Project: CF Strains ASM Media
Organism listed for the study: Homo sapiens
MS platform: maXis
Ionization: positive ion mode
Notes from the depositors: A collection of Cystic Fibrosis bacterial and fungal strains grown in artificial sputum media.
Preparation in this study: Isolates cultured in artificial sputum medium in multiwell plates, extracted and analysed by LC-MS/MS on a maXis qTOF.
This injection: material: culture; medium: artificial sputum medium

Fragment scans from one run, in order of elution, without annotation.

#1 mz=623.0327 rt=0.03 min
206.970   7
287.948   6
334.941   7
351.958   8
354.941   6
373.963   6
393.969   27
413.975   15
455.986   17
457.994   9
475.996   17
477.989   43
478.989   7
540.006   100
541.009   9
558.017   26
559.030   8
623.030   86

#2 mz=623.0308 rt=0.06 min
99.997   6
268.983   6
290.924   8
331.952   12
351.958   8
373.962   5
393.970   23
413.978   24
415.976   13
455.986   21
457.984   6
475.994   19
477.988   30
540.007   82
541.008   9
558.016   36
559.024   6
623.032   100

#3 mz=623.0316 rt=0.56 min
125.996   13
269.936   11
289.944   13
331.952   10
349.961   11
393.974   41
395.962   13
413.976   12
415.967   17
455.986   28
475.992   22
476.995   11
477.987   49
540.007   100
541.011   15
558.015   31
559.028   11
623.031   97

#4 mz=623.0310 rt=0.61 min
125.989   6
168.005   7
289.946   8
290.929   8
331.951   7
351.959   10
393.972   21
413.975   12
415.972   11
455.985   23
457.997   7
475.990   16
477.990   42
478.987   8
540.004   100
541.006   15
558.019   23
623.031   74

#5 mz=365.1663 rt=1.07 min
91.052   10
110.072   11
112.085   10
119.050   11
120.077   11
136.075   10
139.048   12
152.055   10
170.958   11
188.068   13
194.080   100
195.087   19
199.004   9
199.074   12
244.016   15
253.025   12
256.019   10
305.163   17

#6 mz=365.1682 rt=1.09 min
118.014   10
120.082   9
136.075   8
137.081   8
147.088   8
149.028   10
151.047   8
161.131   7
172.020   10
194.080   100
195.082   11
195.111   7
196.094   9
205.067   7
209.086   7
211.112   7
224.199   9
244.939   8

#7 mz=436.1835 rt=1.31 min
84.047   13
88.957   11
110.022   14
110.074   12
136.076   12
167.082   18
174.974   12
185.078   13
187.107   12
213.089   15
226.106   11
229.152   12
230.116   11
233.067   100
234.072   16
285.133   11
288.918   13
380.990   12

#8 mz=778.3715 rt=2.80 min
65.885   9
127.089   16
155.079   10
178.056   9
181.936   9
230.065   9
250.117   10
422.200   15
438.210   10
454.226   12
455.221   10
521.222   9
624.302   12
635.310   10
674.316   9
721.352   12
775.377   11
778.372   100

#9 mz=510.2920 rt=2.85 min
84.047   14
97.029   12
120.083   33
126.058   21
129.104   21
145.099   12
152.065   13
173.026   14
183.146   20
203.104   87
208.099   13
211.146   17
245.139   13
300.156   100
301.159   18
314.181   12
316.149   13
435.138   12

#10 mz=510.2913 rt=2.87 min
87.062   16
110.074   17
120.081   25
139.090   18
167.123   17
171.080   24
183.150   50
195.109   31
199.111   22
203.102   85
204.105   20
211.144   23
300.157   100
301.163   44
310.145   24
349.128   19
456.160   16
495.706   17

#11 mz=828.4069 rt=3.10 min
101.075   5
225.124   6
258.106   5
259.091   9
276.117   5
341.218   6
342.147   7
359.113   5
394.071   7
471.159   7
471.188   5
488.198   100
489.203   19
490.197   5
587.268   9
589.273   5
681.347   7
828.405   20

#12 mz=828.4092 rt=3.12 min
213.087   4
242.149   18
258.108   5
259.093   7
276.114   5
313.144   5
341.144   9
341.216   9
342.142   4
391.149   9
471.171   9
472.174   7
488.198   100
489.200   22
490.204   8
587.265   26
681.356   8
828.408   27

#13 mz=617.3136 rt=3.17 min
116.073   55
118.092   51
183.112   47
195.078   49
201.127   51
228.132   100
243.129   51
244.134   45
253.063   51
269.187   45
337.183   45
369.668   47
380.113   57
391.664   50
397.056   47
401.186   52
538.007   61
540.012   52

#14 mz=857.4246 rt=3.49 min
217.133   18
227.101   23
286.102   20
326.170   42
358.163   20
399.185   16
413.202   20
417.192   19
423.224   18
441.236   100
462.183   17
462.773   16
594.172   17
643.292   25
658.328   19
742.343   35
742.372   22
857.417   34

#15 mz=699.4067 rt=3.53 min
130.049   15
159.078   18
166.157   18
202.108   37
216.121   57
244.128   18
272.126   16
284.184   51
350.109   15
383.127   16
402.218   20
419.185   16
431.265   16
485.287   32
499.295   24
500.297   26
522.008   16
699.399   100

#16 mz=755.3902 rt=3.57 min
112.075   12
116.074   12
212.104   46
213.106   19
216.796   15
229.154   100
230.156   14
245.120   13
343.208   15
401.198   15
406.111   13
413.213   13
440.251   57
441.255   25
482.210   16
490.097   13
624.291   22
755.390   14

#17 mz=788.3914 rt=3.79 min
86.096   15
116.075   17
291.102   14
300.154   100
344.918   14
358.156   14
374.161   13
469.249   14
618.894   17
644.012   18
654.941   14
679.821   14
736.388   14
743.715   14
753.096   14
771.299   15
783.348   23
786.389   20

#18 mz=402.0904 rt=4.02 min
115.922   10
142.067   10
149.026   11
174.067   10
177.056   10
178.975   9
182.085   14
183.086   16
189.100   9
197.070   100
198.075   21
205.068   16
210.079   40
211.086   83
212.090   17
213.051   12
241.043   64
242.046   26

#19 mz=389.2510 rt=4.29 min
84.082   12
102.093   22
114.846   10
123.116   17
149.024   16
170.055   11
185.184   14
202.107   21
214.820   12
216.126   20
244.070   12
246.136   12
248.179   11
257.880   12
284.181   17
301.131   11
351.085   11
389.252   100

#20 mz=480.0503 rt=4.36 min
138.126   13
195.091   30
206.014   12
210.080   100
211.084   38
246.065   22
275.084   17
289.098   18
301.094   25
302.066   26
316.086   13
317.092   21
325.227   12
328.042   19
328.081   15
334.040   16
345.088   58
480.055   43

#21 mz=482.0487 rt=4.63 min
122.021   9
124.839   8
139.092   9
145.044   11
215.018   9
223.090   14
227.132   8
261.207   8
289.100   9
329.947   9
344.966   10
345.086   100
346.093   32
347.097   13
348.107   13
368.209   8
377.112   8
377.382   8

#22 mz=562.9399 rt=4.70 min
137.024   36
138.028   12
271.989   45
273.984   26
274.992   7
291.114   7
293.967   100
295.967   23
311.924   8
322.058   39
323.060   12
327.942   7
345.953   13
347.949   17
447.952   8
463.959   7
481.977   12
483.967   10

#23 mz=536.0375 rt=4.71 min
139.083   12
194.102   10
195.968   9
205.045   11
206.125   10
211.199   9
212.086   10
231.028   10
265.057   100
266.066   12
267.178   11
283.067   14
293.967   17
295.071   25
295.976   9
322.058   10
338.067   15
392.219   12

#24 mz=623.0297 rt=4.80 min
175.045   10
185.060   10
200.074   10
225.066   12
267.943   11
289.946   12
332.951   11
393.972   18
402.023   11
413.981   17
415.971   29
455.985   33
475.995   19
477.992   30
540.004   76
541.002   19
558.018   36
623.028   100

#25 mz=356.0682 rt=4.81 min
120.048   10
143.092   23
179.062   15
200.038   14
207.056   100
211.144   12
219.023   22
225.070   36
233.035   11
237.031   20
244.040   21
253.045   37
255.045   31
256.046   12
263.007   17
273.053   26
279.020   11
314.967   11

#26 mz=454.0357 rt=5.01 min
52.910   6
110.074   5
137.058   5
156.136   5
162.053   7
173.114   5
211.086   10
235.086   11
251.081   100
252.084   15
275.076   6
292.079   6
319.075   6
337.033   5
377.049   6
412.027   15
414.022   14
454.036   14

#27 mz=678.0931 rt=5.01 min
116.034   12
137.023   12
165.091   15
183.059   13
275.145   12
293.056   100
294.056   19
308.963   12
310.149   12
311.065   99
312.069   18
382.987   12
413.025   13
415.035   12
419.169   11
494.901   12
559.110   11
678.095   12

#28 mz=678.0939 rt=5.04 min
169.071   9
197.082   9
234.951   11
279.226   9
293.056   100
293.092   18
294.062   16
295.057   16
299.223   9
311.065   93
312.074   12
376.098   13
412.027   37
414.019   22
505.125   10
533.259   10
539.178   12
586.868   11

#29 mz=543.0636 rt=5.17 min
177.071   17
210.067   28
211.069   22
247.091   20
270.087   39
271.091   37
304.083   50
331.070   35
335.065   41
346.084   30
347.090   20
348.075   20
352.945   19
363.098   24
379.030   23
381.031   21
406.103   100
407.107   35

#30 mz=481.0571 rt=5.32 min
167.169   13
210.076   13
211.086   100
211.123   14
212.087   27
258.145   23
261.034   15
313.061   17
318.106   13
319.157   13
328.085   29
331.072   60
332.076   24
333.087   24
346.096   82
347.095   35
425.069   14
481.060   17

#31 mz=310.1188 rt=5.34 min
91.058   17
102.932   22
104.054   18
128.056   15
159.071   28
159.118   17
160.060   15
171.057   21
184.074   19
186.066   74
186.102   15
200.057   17
205.082   25
213.063   16
214.060   100
228.118   16
242.090   98
262.069   16

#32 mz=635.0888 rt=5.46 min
262.194   6
287.084   6
355.073   15
356.067   6
365.115   6
383.066   100
384.068   26
385.071   9
394.699   6
404.143   7
428.140   8
472.124   6
473.143   8
518.030   14
519.033   8
520.030   12
521.029   11
589.080   10

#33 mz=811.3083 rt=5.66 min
123.079   9
140.069   9
142.930   9
255.072   10
268.101   8
338.235   8
409.161   28
410.163   19
424.124   8
425.137   100
425.217   15
426.143   33
443.131   9
456.240   10
495.223   8
516.522   10
542.029   12
580.806   8

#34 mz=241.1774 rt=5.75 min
102.090   17
108.085   13
111.006   13
115.012   15
120.059   11
148.037   12
150.814   11
155.020   15
156.047   12
158.060   12
158.955   11
159.068   100
172.074   55
177.052   12
184.077   20
206.079   14
209.063   15
228.085   12

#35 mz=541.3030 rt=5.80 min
138.928   9
149.023   8
211.132   9
257.089   9
260.166   12
270.184   14
281.089   9
282.145   100
283.150   29
284.152   11
286.181   29
331.038   11
331.066   8
342.776   8
346.052   10
363.092   13
407.084   24
477.122   8

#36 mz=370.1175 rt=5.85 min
107.085   14
146.060   24
158.928   17
162.053   33
174.056   25
181.076   13
182.889   14
197.071   24
198.068   14
199.147   15
209.071   100
209.097   14
210.076   15
211.077   14
235.079   13
260.162   27
279.920   14
337.253   14

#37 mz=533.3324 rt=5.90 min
202.115   5
211.086   8
239.116   5
258.184   20
260.164   24
265.009   5
273.851   5
274.144   7
274.181   100
275.182   20
276.157   17
276.183   10
308.024   5
326.727   5
341.217   5
345.893   5
376.244   5
478.339   5

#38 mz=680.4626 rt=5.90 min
102.070   26
163.019   27
166.178   24
240.028   32
244.060   26
256.162   23
270.019   24
290.010   26
300.014   28
327.953   25
390.149   28
405.154   24
410.090   23
437.195   24
459.128   25
589.003   26
622.022   34
680.459   100

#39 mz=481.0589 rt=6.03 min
173.104   17
189.034   17
193.145   16
203.176   14
209.178   16
211.086   86
212.087   19
251.125   15
281.199   18
290.105   14
318.100   19
331.071   61
332.077   32
333.088   24
346.096   100
346.134   14
347.099   18
348.088   15

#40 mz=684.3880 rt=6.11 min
268.170   29
269.172   8
270.185   100
271.188   24
272.196   3
274.184   2
300.114   2
437.192   5

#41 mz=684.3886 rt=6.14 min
117.937   5
124.992   7
129.052   6
145.104   5
169.097   6
251.091   6
268.170   45
270.138   6
270.185   100
271.189   18
272.194   5
274.182   13
286.020   5
352.214   6
437.196   12
438.199   7
440.199   5
598.079   6

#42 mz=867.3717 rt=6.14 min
156.104   6
209.067   20
211.103   8
242.847   6
259.966   7
361.236   6
437.195   24
438.199   14
439.200   6
453.166   100
453.464   7
454.028   7
454.169   22
455.039   7
455.168   17
457.207   9
586.060   8
853.129   7

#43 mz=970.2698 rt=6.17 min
191.083   16
192.086   7
367.001   6
367.990   7
421.103   22
422.108   7
437.222   12
496.045   11
498.038   8
524.035   11
526.038   6
556.067   100
557.066   26
558.064   62
559.067   25
560.061   10
601.043   7
676.036   7

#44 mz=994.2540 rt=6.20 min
146.999   6
160.093   4
245.163   5
270.185   5
323.920   4
395.774   5
437.147   5
437.191   100
437.252   10
438.199   12
439.196   8
440.929   5
470.256   5
522.253   5
578.051   11
579.057   11
580.044   7
931.194   4

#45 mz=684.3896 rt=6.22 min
150.047   5
167.010   6
184.074   5
194.066   5
266.996   5
268.072   7
268.173   6
270.186   100
271.187   20
271.242   5
272.201   81
273.202   12
313.283   5
379.014   5
389.256   5
426.121   6
437.199   6
457.954   6

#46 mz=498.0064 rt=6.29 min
162.054   11
166.980   24
183.056   22
184.061   11
197.070   40
199.035   16
201.026   12
211.087   29
227.027   100
227.055   15
228.031   51
229.032   24
270.186   20
272.196   11
288.194   64
303.933   12
363.046   11
454.167   12

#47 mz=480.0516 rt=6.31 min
125.097   7
126.104   6
149.022   12
197.068   6
198.069   9
209.072   100
210.075   22
211.085   19
239.087   6
275.081   7
300.086   7
327.074   16
328.080   13
334.099   6
345.047   6
345.089   13
346.044   5
346.093   9

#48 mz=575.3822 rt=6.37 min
123.112   10
133.066   9
150.032   9
194.082   10
208.980   11
253.117   10
260.161   58
260.194   12
272.204   13
288.196   100
289.196   21
293.170   9
307.026   10
310.189   11
339.197   9
362.264   13
424.173   10
445.205   9

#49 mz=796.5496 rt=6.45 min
101.063   16
163.070   18
176.135   15
197.007   17
211.939   15
232.059   15
244.952   16
283.273   17
347.296   16
381.355   16
448.988   17
451.166   17
453.193   15
509.162   15
581.032   17
591.960   19
611.218   16
796.547   100

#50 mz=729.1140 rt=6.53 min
149.025   19
271.982   35
282.282   40
285.040   26
310.069   81
311.075   22
322.071   100
329.059   17
352.344   19
421.106   52
433.106   24
458.094   21
536.144   21
593.052   43
595.045   30
595.156   19
672.114   18
697.090   25

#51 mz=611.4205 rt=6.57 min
117.090   5
123.121   6
152.018   7
172.083   6
189.149   5
240.135   5
282.277   17
287.174   5
298.216   100
298.266   9
299.222   23
300.231   6
314.212   83
315.216   30
341.159   6
347.171   5
371.206   6
387.352   6

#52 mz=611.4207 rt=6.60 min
77.907   8
188.780   8
236.153   8
282.279   10
282.317   7
294.189   9
296.203   9
297.199   14
298.215   91
299.219   39
313.353   9
314.082   12
314.212   100
314.263   9
315.212   38
317.208   12
418.238   9
609.318   8

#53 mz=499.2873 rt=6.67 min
136.033   16
143.104   16
169.043   15
183.102   19
184.073   20
211.131   37
226.135   14
269.115   16
325.323   18
329.155   19
330.164   20
353.228   46
354.222   14
357.186   39
396.355   17
450.223   15
497.398   15
499.287   100

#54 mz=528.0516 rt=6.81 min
135.149   14
193.164   14
233.174   15
243.064   14
327.337   19
335.240   13
340.295   21
343.199   14
378.068   18
387.292   20
393.089   15
413.005   14
490.307   14
513.025   100
513.116   14
514.033   27
515.027   43
528.046   28

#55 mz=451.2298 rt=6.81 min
98.985   6
123.115   5
159.066   6
184.071   8
203.105   6
211.086   7
217.139   7
240.070   5
265.170   6
275.194   5
278.081   9
283.045   5
285.844   5
334.138   5
334.243   5
341.136   6
341.959   6
451.229   100

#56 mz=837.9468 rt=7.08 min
149.023   82
167.033   31
184.070   28
271.986   65
273.986   31
275.989   16
283.989   100
285.034   52
285.986   58
287.983   21
297.039   74
413.994   22
420.006   17
432.003   44
433.106   24
569.023   22
569.119   24
779.013   19

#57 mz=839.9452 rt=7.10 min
149.023   87
242.094   16
271.987   76
272.994   17
273.986   37
275.986   21
283.987   83
284.989   24
285.037   62
285.984   37
286.992   22
297.040   100
297.091   15
298.042   25
362.089   22
432.004   34
434.000   38
523.034   15

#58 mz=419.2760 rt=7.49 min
85.026   12
159.003   18
159.067   28
162.053   27
173.012   13
177.009   13
190.178   14
213.092   16
223.221   13
260.164   26
264.927   15
289.008   25
307.020   17
319.186   13
377.050   16
380.090   14
383.414   15
419.274   100

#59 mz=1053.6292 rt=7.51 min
169.133   6
197.155   8
231.124   7
267.161   10
367.309   6
379.172   12
425.291   7
486.043   7
515.998   7
517.272   7
543.270   8
546.356   7
549.303   100
549.386   8
550.305   32
551.297   10
665.225   7
918.094   6

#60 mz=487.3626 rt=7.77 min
101.137   13
112.108   12
125.135   9
133.087   10
137.055   11
138.907   11
148.035   11
213.940   11
257.146   9
260.170   11
268.802   11
283.179   10
286.231   10
287.115   9
327.166   10
367.211   11
451.240   10
487.357   100
